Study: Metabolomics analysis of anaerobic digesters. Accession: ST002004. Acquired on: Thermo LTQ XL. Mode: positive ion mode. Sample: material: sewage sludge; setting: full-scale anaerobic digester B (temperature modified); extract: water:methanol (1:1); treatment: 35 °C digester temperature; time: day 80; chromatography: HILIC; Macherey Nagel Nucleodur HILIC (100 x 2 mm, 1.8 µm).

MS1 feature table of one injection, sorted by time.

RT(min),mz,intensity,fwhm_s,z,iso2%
14.30,158.996,4.1e5,4,-,-
14.30,326.068,1.4e4,21,-,-
14.30,200.012,1.3e4,25,-,-
14.30,464.305,8.9e3,16,-,-
14.30,225.072,8.0e3,10,-,-
14.31,201.072,2.4e4,18,-,-
14.31,185.046,2.1e4,16,-,-
14.31,225.022,1.1e4,10,-,-
14.31,199.180,9.6e3,8,-,-
14.33,183.061,9.0e4,17,1,16
14.33,282.013,5.0e4,13,-,-
14.33,98.975,2.9e4,15,-,-
14.33,158.985,2.7e4,16,-,-
14.33,322.990,2.1e4,16,-,-
14.33,300.023,1.4e4,12,-,-
14.33,167.048,1.3e4,15,-,-
14.33,185.021,1.2e4,14,-,-
14.33,180.974,1.2e4,14,-,-
14.33,153.089,1.0e4,8,-,-
14.33,222.026,9.2e3,12,-,-
14.33,391.225,7.8e3,7,-,-
14.34,158.012,2.4e5,36,1,-
14.34,184.045,2.3e5,11,1,9
14.34,165.050,8.7e4,16,-,-
14.34,301.008,4.0e4,11,-,-
14.34,142.034,2.1e4,15,-,-
14.34,82.026,8.0e3,14,-,-
14.36,202.055,4.2e4,16,1,-
14.36,325.073,1.8e4,13,-,-
14.36,240.986,1.5e4,20,-,-
14.36,165.000,1.4e4,15,-,-
14.36,398.976,9.9e3,21,-,-
14.36,181.981,9.1e3,4,-,-
14.36,206.027,8.3e3,13,-,-
14.36,284.011,7.9e3,7,-,-
14.37,166.116,7.7e3,5,-,-
14.39,165.109,2.3e5,7,-,-
14.39,164.106,8.4e4,4,-,-
14.39,200.019,5.2e4,20,-,-
14.39,143.994,1.4e4,8,-,-
14.39,166.051,9.7e3,13,-,-
14.40,287.116,6.4e4,4,-,-
14.42,164.099,1.5e4,24,-,-
14.42,375.250,1.1e4,7,-,-
14.42,167.110,9.1e3,12,-,-
14.43,123.091,3.3e5,4,-,-
14.43,286.119,2.7e4,15,-,-
14.43,175.118,1.2e4,26,-,-
14.44,287.116,7.4e4,5,-,-
14.44,212.086,9.5e3,14,-,-
14.46,200.012,1.5e4,7,-,-
14.46,309.098,1.4e4,12,-,-
14.46,302.305,9.1e3,12,-,-
14.46,420.970,8.7e3,25,-,-
14.47,217.104,1.1e4,8,-,-
14.50,77.071,1.9e4,18,-,-
14.50,98.000,1.0e4,12,-,-
14.52,223.010,9.7e3,15,-,-
14.52,207.158,7.8e3,18,-,-
14.53,59.061,2.4e4,4,-,-
14.53,200.032,1.9e4,12,-,-
14.53,273.167,1.1e4,5,-,-
14.53,279.038,9.7e3,11,-,-
14.53,131.162,9.3e3,13,-,-
14.53,180.964,7.7e3,12,-,-
14.55,164.079,1.7e4,34,-,-
14.56,166.113,1.6e4,46,-,-
14.56,153.090,9.2e3,5,-,-
14.58,287.116,6.6e4,8,-,-
14.58,411.321,7.7e3,6,-,-
14.59,241.528,2.3e4,42,-,-
14.59,320.978,2.3e4,27,-,-
14.59,208.557,1.2e4,18,-,-
14.61,165.109,2.8e5,24,-,-
14.61,98.975,5.4e4,13,-,-
14.61,81.520,3.3e4,9,-,-
14.61,200.031,2.8e4,20,-,-
14.61,370.294,1.4e4,4,-,-
14.61,124.086,1.1e4,41,-,-
14.62,164.140,2.0e4,36,-,-
14.62,90.525,1.9e4,30,-,-
14.62,257.967,1.5e4,16,-,-
14.62,199.982,1.3e4,27,-,-
14.62,200.063,1.1e4,28,-,-
14.62,200.945,1.0e4,5,-,-
14.64,191.022,1.7e4,8,-,-
14.64,82.026,1.3e4,7,-,-
14.64,196.954,1.3e4,18,-,-
14.64,223.009,1.3e4,7,-,-
14.64,200.010,8.7e3,18,-,-
14.65,358.012,3.0e4,37,-,-
14.65,102.033,1.6e4,27,-,-
14.65,420.280,1.2e4,7,-,-
14.65,260.957,1.2e4,32,-,-
14.65,114.091,1.2e4,7,-,-
14.67,260.044,1.9e5,60,-,-
14.67,204.015,6.7e4,67,-,-
14.67,241.049,6.5e4,59,-,-
14.67,474.974,3.6e4,15,-,-
14.67,301.983,1.6e4,30,-,-
14.67,567.328,1.2e4,13,-,-
14.67,155.154,9.1e3,10,-,-
14.68,297.991,4.1e5,43,-,-
14.68,354.941,1.1e5,76,-,-
14.68,316.001,7.0e4,43,-,-
14.68,317.988,3.1e4,34,-,-
14.68,375.250,1.2e4,9,-,-
14.68,391.283,9.7e3,14,-,-
14.70,256.964,2.8e5,43,-,-
14.70,198.950,2.5e4,89,-,-
14.70,320.523,1.9e4,8,-,-
14.70,496.955,1.4e4,30,-,-
14.70,181.981,1.3e4,14,-,-
14.70,365.969,1.1e4,6,-,-
14.70,232.929,8.0e3,7,-,-
14.70,365.477,7.9e3,7,-,-
14.71,158.012,4.0e5,9,-,-
14.71,200.018,5.8e4,32,-,-
14.71,146.093,2.3e4,6,-,-
14.71,158.983,2.1e4,8,-,-
14.71,286.107,1.2e4,5,-,-
14.71,197.960,1.1e4,18,-,-
14.73,166.106,1.7e5,128,-,-
14.73,202.027,3.0e4,35,-,-
14.73,277.477,2.2e4,33,-,-
14.73,258.971,8.2e3,11,-,-
14.74,164.106,8.1e4,12,-,-
14.74,414.953,6.4e4,43,-,-
14.74,170.128,2.3e4,31,-,-
14.74,82.026,1.5e4,12,-,-
14.74,162.989,1.3e4,12,-,-
14.74,300.023,1.1e4,6,-,-
14.74,546.399,1.1e4,16,-,-
14.76,316.985,4.1e5,58,-,-
14.76,217.049,5.9e4,75,-,-
14.76,307.488,2.1e4,27,-,-
14.77,182.031,4.1e4,42,-,-
14.77,261.047,1.4e4,75,-,-
14.77,339.971,1.2e4,39,-,-
14.77,98.965,9.1e3,24,-,-
14.77,164.123,7.7e3,10,-,-
14.78,201.026,2.9e5,61,-,-
14.78,356.472,2.2e4,28,-,-
14.78,107.031,1.7e4,32,-,-
14.78,325.073,1.3e4,22,-,-
14.78,411.321,1.3e4,12,-,-
14.78,398.989,1.1e4,19,-,-
14.78,194.495,1.0e4,28,-,-
14.80,256.951,2.2e4,9,-,-
14.80,200.105,1.6e4,56,-,-
14.80,242.087,1.4e4,35,-,-
14.80,158.000,1.2e4,22,-,-
14.80,139.993,9.3e3,17,-,-
14.81,298.994,3.0e4,35,-,-
14.81,200.033,1.8e4,17,-,-
14.81,165.013,1.0e4,12,-,-
14.83,114.091,1.5e4,5,-,-
14.83,192.052,1.4e4,14,-,-
14.83,208.557,1.3e4,19,-,-
14.83,201.072,1.0e4,11,-,-
14.84,256.945,2.4e4,5,-,-
14.84,201.020,1.9e4,12,-,-
14.84,256.948,1.8e4,24,-,-
14.84,185.021,1.5e4,36,-,-
14.84,143.994,1.3e4,29,-,-
14.84,512.929,1.3e4,23,-,-
14.84,356.939,8.8e3,25,-,-
14.86,256.973,1.0e5,153,-,-
14.86,287.116,6.9e4,15,1,-
14.86,220.020,4.5e4,43,1,-
14.86,237.978,3.0e4,46,-,-
14.86,572.941,1.8e4,28,-,-
14.86,139.990,1.6e4,30,-,-
14.86,147.112,1.3e4,12,-,-
14.86,391.224,1.1e4,17,-,-
14.86,375.251,8.9e3,8,-,-
14.86,436.253,8.4e3,11,-,-
14.86,212.086,7.9e3,12,-,-
14.87,200.027,5.6e4,64,-,-
14.87,377.006,4.8e4,49,-,-
14.87,200.008,1.2e4,28,-,-
14.87,181.981,1.2e4,11,-,-
14.87,86.517,1.1e4,16,-,-
14.87,286.107,9.0e3,7,-,-
14.87,321.130,7.8e3,7,-,-
14.89,200.041,1.7e4,4,-,-
14.89,192.544,1.2e4,12,-,-
14.89,219.012,1.1e4,5,-,-
14.89,219.021,1.1e4,9,-,-
14.89,181.031,1.1e4,8,-,-
14.90,165.109,2.7e5,16,-,-
14.90,200.035,1.2e4,4,-,-
14.90,243.287,1.0e4,25,-,-
14.90,159.989,7.6e3,10,-,-
14.93,200.019,6.2e4,11,-,-
14.93,60.057,1.6e4,12,-,-
14.95,287.116,7.0e4,21,-,-
14.95,202.019,2.4e4,11,-,-
14.95,146.094,1.9e4,20,-,-
14.95,391.284,1.8e4,4,-,-
